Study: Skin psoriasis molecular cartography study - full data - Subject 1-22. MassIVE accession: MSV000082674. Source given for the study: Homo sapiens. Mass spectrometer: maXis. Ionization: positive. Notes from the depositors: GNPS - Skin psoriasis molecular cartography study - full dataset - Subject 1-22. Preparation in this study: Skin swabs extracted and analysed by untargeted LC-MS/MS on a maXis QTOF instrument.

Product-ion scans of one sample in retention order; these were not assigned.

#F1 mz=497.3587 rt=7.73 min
mz=111.084 ab=403
mz=113.111 ab=298
mz=151.075 ab=351
mz=153.055 ab=361
mz=171.114 ab=293
mz=229.153 ab=314
mz=253.151 ab=304
mz=355.270 ab=293
mz=356.264 ab=335
mz=381.311 ab=435
mz=382.280 ab=298
mz=413.289 ab=356
mz=425.282 ab=304
mz=439.322 ab=382
mz=441.212 ab=476
mz=495.208 ab=314
mz=495.356 ab=613
mz=497.360 ab=1000

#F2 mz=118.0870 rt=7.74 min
mz=104.018 ab=234
mz=118.086 ab=1000

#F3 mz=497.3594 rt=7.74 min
mz=147.101 ab=367
mz=151.045 ab=349
mz=151.116 ab=367
mz=167.179 ab=380
mz=177.092 ab=349
mz=189.128 ab=434
mz=209.149 ab=392
mz=226.168 ab=343
mz=239.237 ab=470
mz=245.140 ab=349
mz=262.216 ab=331
mz=309.696 ab=398
mz=381.276 ab=512
mz=425.302 ab=410
mz=461.372 ab=367
mz=494.325 ab=355
mz=494.552 ab=343
mz=497.355 ab=1000

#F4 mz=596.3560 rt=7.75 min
mz=140.069 ab=560
mz=145.130 ab=596
mz=147.084 ab=560
mz=152.999 ab=669
mz=171.106 ab=587
mz=180.986 ab=926
mz=187.151 ab=660
mz=234.999 ab=633
mz=236.004 ab=679
mz=244.987 ab=679
mz=262.995 ab=816
mz=278.293 ab=587
mz=505.245 ab=633
mz=569.353 ab=669
mz=578.551 ab=825
mz=579.330 ab=899
mz=581.465 ab=633
mz=593.370 ab=1000

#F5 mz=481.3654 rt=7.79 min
mz=87.044 ab=232
mz=131.078 ab=261
mz=134.100 ab=190
mz=137.097 ab=203
mz=191.080 ab=199
mz=193.132 ab=320
mz=209.123 ab=177
mz=211.172 ab=180
mz=232.881 ab=219
mz=237.148 ab=281
mz=243.149 ab=222
mz=278.217 ab=229
mz=341.306 ab=206
mz=441.316 ab=190
mz=445.926 ab=186
mz=451.269 ab=252
mz=479.340 ab=245
mz=481.365 ab=1000

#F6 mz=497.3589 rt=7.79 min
mz=83.084 ab=247
mz=100.119 ab=296
mz=105.071 ab=280
mz=135.119 ab=309
mz=177.139 ab=280
mz=193.080 ab=239
mz=207.100 ab=304
mz=233.136 ab=255
mz=295.160 ab=329
mz=308.110 ab=280
mz=354.207 ab=255
mz=381.274 ab=420
mz=381.315 ab=284
mz=481.415 ab=247
mz=492.985 ab=284
mz=495.331 ab=551
mz=495.359 ab=514
mz=497.365 ab=1000

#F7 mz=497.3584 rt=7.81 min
mz=85.066 ab=179
mz=121.104 ab=204
mz=127.081 ab=201
mz=189.162 ab=284
mz=225.105 ab=213
mz=247.170 ab=185
mz=257.136 ab=176
mz=265.167 ab=231
mz=295.160 ab=188
mz=311.255 ab=191
mz=381.148 ab=188
mz=381.276 ab=469
mz=394.786 ab=182
mz=439.359 ab=278
mz=477.493 ab=194
mz=494.574 ab=315
mz=495.330 ab=629
mz=497.358 ab=1000

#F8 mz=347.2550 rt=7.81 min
mz=124.124 ab=411
mz=131.972 ab=391
mz=149.904 ab=40
mz=160.208 ab=40
mz=243.016 ab=40
mz=263.199 ab=292
mz=289.213 ab=391
mz=302.022 ab=358
mz=305.078 ab=126
mz=305.255 ab=324
mz=306.288 ab=232
mz=327.300 ab=292
mz=331.289 ab=219
mz=340.943 ab=53
mz=347.260 ab=1000

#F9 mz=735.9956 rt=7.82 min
mz=147.053 ab=671
mz=170.192 ab=671
mz=185.074 ab=871
mz=192.062 ab=682
mz=204.032 ab=694
mz=215.131 ab=800
mz=280.147 ab=776
mz=309.284 ab=729
mz=327.202 ab=682
mz=397.370 ab=753
mz=425.347 ab=647
mz=429.371 ab=647
mz=504.359 ab=776
mz=509.381 ab=706
mz=547.361 ab=964
mz=726.006 ab=671
mz=732.531 ab=1000
mz=733.480 ab=671

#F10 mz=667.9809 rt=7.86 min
mz=87.044 ab=261
mz=89.059 ab=271
mz=124.080 ab=155
mz=133.085 ab=310
mz=177.109 ab=281
mz=183.204 ab=158
mz=239.150 ab=177
mz=289.173 ab=155
mz=311.290 ab=155
mz=463.304 ab=187
mz=479.119 ab=165
mz=524.850 ab=190
mz=546.878 ab=187
mz=625.414 ab=155
mz=644.716 ab=165
mz=661.429 ab=362
mz=664.454 ab=167
mz=667.978 ab=1000

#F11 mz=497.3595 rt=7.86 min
mz=123.039 ab=193
mz=128.118 ab=178
mz=137.132 ab=189
mz=190.169 ab=204
mz=213.112 ab=248
mz=222.023 ab=215
mz=233.155 ab=252
mz=257.139 ab=252
mz=279.226 ab=226
mz=342.255 ab=185
mz=365.733 ab=244
mz=367.190 ab=207
mz=372.267 ab=182
mz=434.295 ab=267
mz=440.327 ab=196
mz=478.466 ab=241
mz=495.364 ab=526
mz=497.365 ab=1000

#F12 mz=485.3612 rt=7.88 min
mz=109.105 ab=474
mz=133.102 ab=415
mz=137.132 ab=421
mz=146.100 ab=513
mz=171.117 ab=408
mz=189.008 ab=493
mz=205.155 ab=434
mz=217.130 ab=454
mz=247.172 ab=533
mz=275.198 ab=980
mz=287.219 ab=447
mz=314.303 ab=447
mz=425.338 ab=566
mz=426.346 ab=737
mz=439.831 ab=480
mz=451.341 ab=434
mz=483.371 ab=987
mz=485.357 ab=1000

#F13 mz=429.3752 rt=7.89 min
mz=95.081 ab=209
mz=118.931 ab=297
mz=131.090 ab=213
mz=149.138 ab=265
mz=157.103 ab=498
mz=159.123 ab=245
mz=161.097 ab=213
mz=164.147 ab=237
mz=169.128 ab=349
mz=203.186 ab=221
mz=209.941 ab=297
mz=215.175 ab=217
mz=231.204 ab=221
mz=231.228 ab=265
mz=273.221 ab=245
mz=295.242 ab=221
mz=427.364 ab=345
mz=429.377 ab=1000

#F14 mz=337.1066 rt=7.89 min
mz=109.105 ab=277
mz=111.082 ab=343
mz=125.132 ab=283
mz=185.158 ab=325
mz=195.177 ab=319
mz=215.181 ab=337
mz=246.093 ab=259
mz=253.182 ab=283
mz=259.904 ab=307
mz=265.251 ab=307
mz=267.058 ab=289
mz=297.367 ab=337
mz=303.196 ab=355
mz=321.245 ab=374
mz=331.212 ab=319
mz=332.219 ab=343
mz=335.182 ab=512
mz=337.109 ab=1000

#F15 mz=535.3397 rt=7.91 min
mz=112.084 ab=121
mz=168.955 ab=132
mz=175.105 ab=121
mz=191.137 ab=113
mz=211.091 ab=115
mz=221.144 ab=113
mz=227.129 ab=132
mz=263.165 ab=136
mz=277.230 ab=139
mz=283.176 ab=134
mz=327.259 ab=119
mz=328.205 ab=175
mz=471.991 ab=151
mz=475.313 ab=190
mz=532.308 ab=149
mz=533.339 ab=173
mz=533.384 ab=232
mz=535.340 ab=1000

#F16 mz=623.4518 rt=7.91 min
mz=124.080 ab=285
mz=133.085 ab=711
mz=140.069 ab=695
mz=166.097 ab=402
mz=207.187 ab=289
mz=267.184 ab=281
mz=388.190 ab=277
mz=425.244 ab=281
mz=502.818 ab=266
mz=535.307 ab=328
mz=571.399 ab=266
mz=615.433 ab=395
mz=620.382 ab=273
mz=620.412 ab=309
mz=621.390 ab=512
mz=621.441 ab=379
mz=621.492 ab=285
mz=623.449 ab=1000

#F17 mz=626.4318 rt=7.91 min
mz=83.050 ab=551
mz=89.065 ab=652
mz=102.068 ab=593
mz=139.146 ab=542
mz=140.068 ab=856
mz=177.010 ab=983
mz=196.094 ab=542
mz=216.843 ab=534
mz=296.182 ab=542
mz=347.191 ab=839
mz=384.185 ab=763
mz=401.212 ab=542
mz=437.357 ab=542
mz=506.316 ab=534
mz=617.423 ab=1000
mz=623.441 ab=703
mz=623.962 ab=542
mz=626.436 ab=559

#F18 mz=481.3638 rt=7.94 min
mz=121.108 ab=207
mz=137.097 ab=203
mz=147.094 ab=203
mz=159.143 ab=220
mz=189.090 ab=234
mz=242.214 ab=344
mz=360.139 ab=308
mz=398.964 ab=269
mz=400.136 ab=211
mz=402.175 ab=225
mz=411.360 ab=260
mz=434.999 ab=273
mz=443.344 ab=211
mz=446.357 ab=238
mz=463.291 ab=211
mz=465.386 ab=507
mz=479.351 ab=1000
mz=481.365 ab=881

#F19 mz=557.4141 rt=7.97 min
mz=87.044 ab=535
mz=89.064 ab=845
mz=131.071 ab=574
mz=133.085 ab=481
mz=135.089 ab=488
mz=177.111 ab=853
mz=177.134 ab=566
mz=188.096 ab=1000
mz=193.202 ab=542
mz=213.133 ab=542
mz=221.137 ab=535
mz=254.138 ab=636
mz=313.273 ab=628
mz=322.747 ab=496
mz=417.248 ab=496
mz=539.511 ab=488
mz=551.377 ab=636
mz=551.872 ab=558

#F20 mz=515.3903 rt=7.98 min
mz=83.086 ab=171
mz=144.076 ab=178
mz=177.111 ab=161
mz=189.106 ab=154
mz=195.135 ab=169
mz=230.156 ab=149
mz=232.133 ab=152
mz=254.136 ab=149
mz=276.156 ab=147
mz=311.308 ab=161
mz=393.744 ab=161
mz=455.315 ab=145
mz=481.352 ab=263
mz=496.488 ab=157
mz=507.355 ab=198
mz=507.853 ab=164
mz=513.353 ab=246
mz=515.394 ab=1000

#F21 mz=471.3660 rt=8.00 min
mz=111.120 ab=156
mz=115.075 ab=167
mz=155.106 ab=148
mz=170.120 ab=137
mz=171.117 ab=148
mz=182.095 ab=148
mz=190.029 ab=178
mz=263.190 ab=156
mz=267.142 ab=139
mz=383.224 ab=139
mz=426.250 ab=153
mz=427.326 ab=164
mz=451.401 ab=139
mz=453.265 ab=167
mz=455.362 ab=142
mz=468.376 ab=199
mz=469.362 ab=153
mz=471.369 ab=1000

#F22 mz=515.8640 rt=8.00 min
mz=89.059 ab=571
mz=133.086 ab=972
mz=134.089 ab=500
mz=139.151 ab=373
mz=155.101 ab=392
mz=177.115 ab=651
mz=195.099 ab=373
mz=232.134 ab=434
mz=245.139 ab=1000
mz=254.145 ab=684
mz=313.272 ab=519
mz=357.339 ab=410
mz=384.240 ab=580
mz=395.224 ab=415
mz=395.739 ab=576
mz=481.405 ab=519
mz=483.373 ab=693
mz=507.350 ab=646

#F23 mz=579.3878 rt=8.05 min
mz=87.044 ab=171
mz=93.075 ab=102
mz=201.168 ab=132
mz=211.129 ab=106
mz=231.050 ab=116
mz=237.154 ab=112
mz=241.191 ab=130
mz=262.258 ab=106
mz=267.115 ab=157
mz=289.105 ab=108
mz=355.315 ab=130
mz=422.388 ab=145
mz=438.789 ab=112
mz=523.357 ab=114
mz=527.321 ab=114
mz=545.335 ab=202
mz=576.407 ab=114
mz=579.386 ab=1000

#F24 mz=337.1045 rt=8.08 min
mz=122.986 ab=248
mz=160.087 ab=469
mz=169.055 ab=503
mz=171.041 ab=255
mz=200.090 ab=386
mz=318.288 ab=214
mz=333.401 ab=145
mz=335.186 ab=297
mz=335.264 ab=359
mz=337.105 ab=1000

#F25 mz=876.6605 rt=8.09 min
mz=89.059 ab=250
mz=133.087 ab=192
mz=149.131 ab=212
mz=183.099 ab=212
mz=225.007 ab=243
mz=327.205 ab=219
mz=365.239 ab=195
mz=373.230 ab=188
mz=463.299 ab=188
mz=523.362 ab=360
mz=524.354 ab=435
mz=525.372 ab=298
mz=547.296 ab=260
mz=686.969 ab=195
mz=742.540 ab=192
mz=800.694 ab=223
mz=874.543 ab=199
mz=876.657 ab=1000

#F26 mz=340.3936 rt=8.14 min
mz=86.926 ab=46
mz=108.087 ab=100
mz=183.207 ab=61
mz=195.143 ab=68
mz=201.041 ab=54
mz=210.941 ab=40
mz=230.090 ab=61
mz=243.016 ab=70
mz=253.780 ab=57
mz=293.243 ab=36
mz=297.288 ab=114
mz=324.367 ab=67
mz=338.085 ab=90
mz=338.118 ab=37
mz=338.330 ab=40
mz=340.393 ab=1000

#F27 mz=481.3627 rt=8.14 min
mz=122.106 ab=182
mz=123.121 ab=239
mz=177.126 ab=232
mz=187.067 ab=157
mz=233.206 ab=182
mz=237.123 ab=161
mz=239.148 ab=171
mz=266.252 ab=207
mz=277.250 ab=257
mz=300.819 ab=154
mz=329.175 ab=200
mz=379.299 ab=179
mz=435.362 ab=182
mz=455.379 ab=186
mz=462.273 ab=154
mz=463.399 ab=211
mz=479.346 ab=521
mz=481.365 ab=1000

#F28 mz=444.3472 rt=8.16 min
mz=90.973 ab=103
mz=113.056 ab=103
mz=119.017 ab=107
mz=123.085 ab=120
mz=123.114 ab=105
mz=133.107 ab=116
mz=136.126 ab=98
mz=149.132 ab=168
mz=151.006 ab=107
mz=153.091 ab=272
mz=153.112 ab=131
mz=184.893 ab=99
mz=203.172 ab=118
mz=372.320 ab=179
mz=392.325 ab=112
mz=427.342 ab=103
mz=442.328 ab=131
mz=444.348 ab=1000

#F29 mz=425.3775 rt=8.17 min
mz=109.103 ab=437
mz=121.108 ab=391
mz=143.088 ab=490
mz=172.080 ab=397
mz=185.136 ab=444
mz=190.907 ab=411
mz=191.140 ab=623
mz=205.158 ab=424
mz=231.208 ab=377
mz=257.235 ab=364
mz=267.171 ab=424
mz=269.232 ab=384
mz=274.226 ab=364
mz=277.194 ab=377
mz=324.322 ab=397
mz=383.360 ab=411
mz=407.356 ab=444
mz=423.346 ab=1000

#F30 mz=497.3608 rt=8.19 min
mz=95.085 ab=330
mz=121.104 ab=364
mz=155.106 ab=318
mz=158.992 ab=307
mz=167.112 ab=312
mz=183.051 ab=318
mz=203.167 ab=312
mz=272.918 ab=318
mz=358.308 ab=506
mz=364.324 ab=312
mz=379.296 ab=312
mz=381.275 ab=761
mz=455.820 ab=449
mz=495.362 ab=301
mz=495.395 ab=307
mz=495.430 ab=307
mz=495.561 ab=335
mz=497.366 ab=1000
